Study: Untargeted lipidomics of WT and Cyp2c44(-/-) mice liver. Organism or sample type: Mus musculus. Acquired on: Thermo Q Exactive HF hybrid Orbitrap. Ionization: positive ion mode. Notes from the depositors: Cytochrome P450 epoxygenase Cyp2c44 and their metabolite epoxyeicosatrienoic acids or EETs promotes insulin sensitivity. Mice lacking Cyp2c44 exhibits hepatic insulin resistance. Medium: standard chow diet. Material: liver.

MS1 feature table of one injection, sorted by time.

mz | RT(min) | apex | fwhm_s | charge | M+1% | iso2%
921.6043 | 9.85 | 1.3e6 | 5 | - | - | -
922.3135 | 9.85 | 1.2e6 | 4 | - | - | -
877.1488 | 9.85 | 1.2e6 | 5 | - | - | -
1421.0150 | 9.85 | 1.1e6 | 4 | - | - | -
946.9318 | 9.85 | 1.1e6 | 7 | - | - | -
870.2904 | 9.85 | 9.7e5 | 5 | - | - | -
1024.8334 | 9.87 | 4.1e6 | 5 | 1 | 70 | -
638.6439 | 9.87 | 3.0e6 | 5 | 1 | 50 | -
217.6846 | 9.87 | 2.7e6 | 8 | - | - | -
217.6915 | 9.87 | 2.0e6 | 8 | - | - | -
768.5536 | 9.87 | 1.8e6 | 6 | 1 | 46 | -
217.9355 | 9.87 | 1.7e6 | 8 | - | - | -
217.9422 | 9.87 | 1.2e6 | 8 | - | - | -
813.6871 | 9.87 | 1.1e6 | 19 | - | - | -
1311.0636 | 9.87 | 9.5e5 | 9 | - | - | -
806.7249 | 9.89 | 8.8e6 | 5 | 1 | 49 | 15
883.7612 | 9.89 | 7.9e6 | 11 | - | - | -
230.6914 | 9.89 | 5.5e6 | 6 | - | - | -
960.7992 | 9.89 | 4.8e6 | 5 | 1 | 66 | -
230.6989 | 9.89 | 3.7e6 | 5 | - | - | -
922.6998 | 9.89 | 3.6e6 | 10 | - | - | -
780.7025 | 9.89 | 2.0e6 | 6 | - | - | -
922.2618 | 9.89 | 1.9e6 | 5 | 1 | 74 | -
915.8896 | 9.89 | 1.8e6 | 8 | - | - | -
237.1952 | 9.89 | 1.4e6 | 11 | - | - | -
224.1884 | 9.90 | 6.3e6 | 4 | - | - | -
224.1955 | 9.90 | 4.5e6 | 4 | - | - | -
224.4392 | 9.90 | 3.9e6 | 4 | - | - | -
230.9427 | 9.90 | 3.2e6 | 5 | - | - | -
224.4464 | 9.90 | 2.9e6 | 4 | - | - | -
922.8717 | 9.90 | 2.9e6 | 6 | - | - | -
230.9500 | 9.90 | 2.3e6 | 5 | - | - | -
874.9344 | 9.90 | 2.2e6 | 5 | 1 | 88 | -
300.9879 | 9.90 | 2.0e6 | 7 | - | - | -
923.3192 | 9.90 | 1.4e6 | 8 | - | - | -
922.9596 | 9.90 | 1.3e6 | 10 | - | - | -
973.0011 | 9.90 | 1.1e6 | 4 | - | - | -
966.8087 | 9.90 | 1.0e6 | 4 | - | - | -
224.6920 | 9.93 | 5.3e6 | 9 | - | - | -
224.6991 | 9.93 | 3.4e6 | 9 | - | - | -
224.9430 | 9.93 | 3.0e6 | 9 | - | - | -
211.6847 | 9.95 | 1.3e6 | 6 | - | - | -
211.6911 | 9.95 | 9.3e5 | 5 | - | - | -
218.1887 | 9.97 | 8.8e6 | 6 | - | - | -
794.7254 | 9.97 | 7.5e6 | 6 | 1 | 52 | -
218.1954 | 9.97 | 6.6e6 | 6 | - | - | -
218.4394 | 9.97 | 5.2e6 | 6 | - | - | -
1051.9150 | 9.97 | 4.6e6 | 4 | 1 | 69 | 21
218.4462 | 9.97 | 3.9e6 | 6 | - | - | -
823.7483 | 9.97 | 2.4e6 | 6 | - | - | -
855.7474 | 9.97 | 1.8e6 | 5 | - | - | -
1077.9323 | 9.97 | 1.2e6 | 4 | - | - | -
877.7840 | 9.97 | 1.1e6 | 4 | - | - | -
1025.8975 | 9.98 | 4.1e6 | 6 | 1 | 65 | 29
300.9916 | 9.98 | 3.1e6 | 5 | - | - | -
879.1934 | 9.98 | 2.0e6 | 6 | - | - | -
1067.8835 | 9.98 | 1.7e6 | 4 | - | - | -
768.7084 | 9.98 | 1.0e6 | 4 | - | - | -
207.1740 | 10.00 | 4.3e6 | 5 | - | - | -
866.4193 | 10.00 | 2.0e6 | 9 | 1 | 55 | -
1066.8807 | 10.00 | 1.5e6 | 4 | - | - | -
1026.8447 | 10.00 | 1.4e6 | 11 | - | - | -
880.2084 | 10.00 | 1.3e6 | 5 | - | - | -
1321.0875 | 10.00 | 1.2e6 | 5 | - | - | -
235.2054 | 10.00 | 1.2e6 | 5 | - | - | -
892.1526 | 10.00 | 1.1e6 | 7 | - | - | -
808.7404 | 10.02 | 4.9e6 | 4 | - | - | -
962.8160 | 10.02 | 4.7e6 | 4 | 1 | 71 | -
231.1958 | 10.02 | 4.5e6 | 4 | - | - | -
231.2033 | 10.02 | 3.0e6 | 4 | - | - | -
231.4469 | 10.02 | 2.9e6 | 4 | - | - | -
1296.0748 | 10.02 | 2.6e6 | 5 | - | - | -
224.9502 | 10.02 | 2.0e6 | 8 | - | - | -
231.4542 | 10.02 | 1.9e6 | 4 | - | - | -
916.9790 | 10.02 | 1.9e6 | 4 | 1 | 74 | -
300.9864 | 10.02 | 1.7e6 | 11 | - | - | -
893.1415 | 10.02 | 1.1e6 | 4 | - | - | -
237.6996 | 10.02 | 9.9e5 | 5 | - | - | -
1002.8454 | 10.03 | 4.2e6 | 5 | 1 | 67 | -
979.8428 | 10.03 | 1.8e6 | 4 | - | - | -
905.4962 | 10.03 | 1.3e6 | 7 | - | - | -
918.8110 | 10.03 | 1.0e6 | 8 | - | - | -
807.7247 | 10.03 | 9.6e5 | 4 | - | - | -
900.2831 | 10.03 | 9.4e5 | 5 | - | - | -
225.1959 | 10.05 | 4.4e6 | 6 | - | - | -
225.2030 | 10.05 | 3.0e6 | 6 | - | - | -
225.4469 | 10.05 | 2.8e6 | 6 | - | - | -
874.9461 | 10.05 | 2.3e6 | 7 | 1 | 63 | -
225.4540 | 10.05 | 2.0e6 | 5 | - | - | -
894.1412 | 10.05 | 1.6e6 | 4 | - | - | -
907.5373 | 10.05 | 1.4e6 | 5 | - | - | -
960.8743 | 10.05 | 1.3e6 | 4 | - | - | -
601.5179 | 10.06 | 2.8e6 | 7 | 1 | 43 | -
800.7484 | 10.06 | 1.8e6 | 7 | 1 | 70 | -
218.6925 | 10.08 | 8.7e6 | 6 | - | - | -
218.6994 | 10.08 | 6.1e6 | 6 | - | - | -
218.9433 | 10.08 | 5.5e6 | 6 | - | - | -
218.9501 | 10.08 | 3.8e6 | 6 | - | - | -
1079.9421 | 10.08 | 2.6e6 | 6 | 1 | 60 | -
857.7604 | 10.08 | 1.4e6 | 5 | - | - | -
774.7331 | 10.08 | 1.0e6 | 6 | - | - | -
575.5027 | 10.10 | 3.8e6 | 6 | 1 | 39 | -
212.1887 | 10.10 | 3.2e6 | 5 | - | - | -
868.4154 | 10.10 | 2.6e6 | 5 | - | - | -
881.2306 | 10.10 | 2.5e6 | 5 | 1 | 55 | -
212.1952 | 10.10 | 2.4e6 | 6 | - | - | -
212.4395 | 10.10 | 1.9e6 | 5 | - | - | -
1573.3775 | 10.10 | 1.7e6 | 3 | 1 | 34 | -
212.4459 | 10.10 | 1.3e6 | 5 | - | - | -
1053.9315 | 10.11 | 7.1e6 | 5 | 1 | 83 | 27
796.7416 | 10.11 | 6.9e6 | 4 | 1 | 49 | -
1297.0834 | 10.11 | 2.0e6 | 4 | 1 | 95 | -
1323.0964 | 10.11 | 1.0e6 | 9 | - | - | -
938.8166 | 10.13 | 8.6e6 | 4 | 1 | 72 | -
964.8302 | 10.13 | 5.6e6 | 4 | 1 | 59 | -
886.8603 | 10.13 | 4.5e6 | 4 | 1 | 69 | -
793.6878 | 10.13 | 4.4e6 | 4 | - | - | -
860.8461 | 10.13 | 4.3e6 | 3 | - | - | -
1004.8657 | 10.13 | 3.4e6 | 5 | 1 | 86 | -
549.4661 | 10.13 | 3.3e6 | 4 | - | - | -
1067.9414 | 10.13 | 2.9e6 | 4 | 1 | 78 | -
858.7943 | 10.13 | 2.6e6 | 4 | - | - | -
231.6999 | 10.13 | 2.5e6 | 4 | 2 | 45 | -
882.7932 | 10.13 | 2.1e6 | 5 | - | - | -
231.7073 | 10.13 | 1.8e6 | 3 | 2 | 45 | -
231.9509 | 10.13 | 1.6e6 | 4 | 2 | 38 | -
912.8771 | 10.13 | 1.5e6 | 4 | - | - | -
959.0251 | 10.13 | 1.3e6 | 7 | - | - | -
231.9580 | 10.13 | 1.1e6 | 3 | - | - | -
525.4569 | 10.13 | 9.3e5 | 3 | - | - | -
810.7543 | 10.15 | 3.5e6 | 4 | - | - | -
603.5335 | 10.17 | 5.2e6 | 5 | 1 | 41 | -
225.6999 | 10.17 | 5.0e6 | 5 | - | - | -
225.7071 | 10.17 | 3.2e6 | 5 | - | - | -
225.9507 | 10.17 | 3.1e6 | 5 | - | - | -
903.3337 | 10.17 | 2.0e6 | 4 | - | - | -
225.9580 | 10.17 | 2.0e6 | 5 | - | - | -
877.6461 | 10.17 | 1.5e6 | 5 | - | - | -
761.7399 | 10.17 | 1.4e6 | 5 | - | - | -
577.5179 | 10.18 | 7.6e6 | 6 | 1 | 39 | -
219.2033 | 10.18 | 7.2e6 | 5 | - | - | -
219.4471 | 10.18 | 6.0e6 | 5 | - | - | -
219.4540 | 10.18 | 4.2e6 | 5 | - | - | -
776.7532 | 10.18 | 2.0e6 | 4 | 1 | 53 | -
881.8150 | 10.18 | 1.4e6 | 5 | - | - | -
1549.3819 | 10.20 | 8.1e6 | 5 | 1 | 110 | 59
1523.3663 | 10.20 | 4.5e6 | 4 | 1 | 106 | -
1081.9652 | 10.20 | 3.6e6 | 5 | 1 | 69 | -
1364.2010 | 10.20 | 3.1e6 | 4 | 1 | 55 | -
752.7514 | 10.20 | 2.1e6 | 6 | 1 | 64 | -
1576.4034 | 10.20 | 1.7e6 | 4 | - | - | -
802.7658 | 10.20 | 1.5e6 | 4 | 1 | 80 | -
750.7358 | 10.22 | 4.7e6 | 4 | 1 | 61 | -
212.6926 | 10.22 | 3.5e6 | 5 | 2 | 16 | -
212.6991 | 10.22 | 2.7e6 | 5 | - | - | -
551.5022 | 10.22 | 2.6e6 | 5 | 1 | 38 | -
212.9433 | 10.22 | 1.9e6 | 5 | - | - | -
1113.9049 | 10.22 | 1.7e6 | 3 | - | - | -
212.9498 | 10.22 | 1.4e6 | 5 | - | - | -
980.8631 | 10.24 | 8.5e6 | 10 | 1 | 73 | -
1499.3674 | 10.24 | 6.1e6 | 2 | - | - | -
1339.1999 | 10.24 | 5.9e6 | 2 | - | - | -
942.8476 | 10.24 | 4.8e6 | 7 | 1 | 66 | -
1501.3749 | 10.24 | 4.1e6 | 2 | - | - | -
884.8064 | 10.24 | 3.3e6 | 5 | 1 | 58 | -
858.7935 | 10.24 | 2.5e6 | 3 | - | - | -
914.8893 | 10.24 | 2.3e6 | 4 | 1 | 68 | -
1001.0712 | 10.24 | 1.2e6 | 9 | 1 | 84 | -
888.8751 | 10.25 | 8.1e6 | 3 | 1 | 67 | -
936.8398 | 10.25 | 7.4e6 | 3 | 1 | 64 | -
966.8491 | 10.25 | 2.3e6 | 4 | 1 | 73 | -
704.6334 | 10.25 | 1.8e6 | 3 | - | - | -
551.4812 | 10.25 | 1.7e6 | 5 | 1 | 48 | -
968.8646 | 10.25 | 1.7e6 | 5 | 1 | 60 | -
962.8541 | 10.25 | 1.6e6 | 3 | - | - | -
383.3665 | 10.25 | 1.3e6 | 6 | - | - | -
766.7662 | 10.25 | 1.1e6 | 3 | - | - | -
791.6703 | 10.25 | 9.8e5 | 4 | - | - | -
1341.2146 | 10.26 | 5.5e6 | 4 | 1 | 98 | 46
910.8243 | 10.26 | 5.3e6 | 5 | 1 | 75 | -
386.3776 | 10.26 | 4.7e6 | 3 | - | - | -
806.7982 | 10.26 | 4.6e6 | 4 | 1 | 56 | -
808.7744 | 10.26 | 4.2e6 | 3 | 1 | 60 | -
1017.9372 | 10.26 | 2.7e6 | 3 | - | - | -
640.6037 | 10.26 | 2.1e6 | 3 | - | - | -
300.9954 | 10.26 | 1.8e6 | 11 | - | - | -
1553.4144 | 10.27 | 6.5e6 | 4 | 1 | 126 | 70
1006.8786 | 10.27 | 4.2e6 | 5 | 1 | 65 | -
1580.4309 | 10.27 | 2.3e6 | 4 | - | - | -
232.7077 | 10.27 | 1.7e6 | 4 | - | - | -
232.9586 | 10.27 | 1.1e6 | 4 | - | - | -
232.7152 | 10.27 | 9.9e5 | 4 | - | - | -
846.9013 | 10.27 | 9.1e5 | 9 | - | - | -
1527.3984 | 10.29 | 8.7e6 | 4 | 1 | 114 | 64
780.7805 | 10.29 | 6.4e6 | 6 | 1 | 54 | -
912.8387 | 10.29 | 5.2e6 | 7 | 1 | 62 | -
226.2041 | 10.29 | 4.8e6 | 5 | 2 | 20 | -
226.2112 | 10.29 | 3.0e6 | 5 | - | - | -
226.4548 | 10.29 | 2.9e6 | 5 | - | - | -
226.4620 | 10.29 | 2.0e6 | 4 | - | - | -
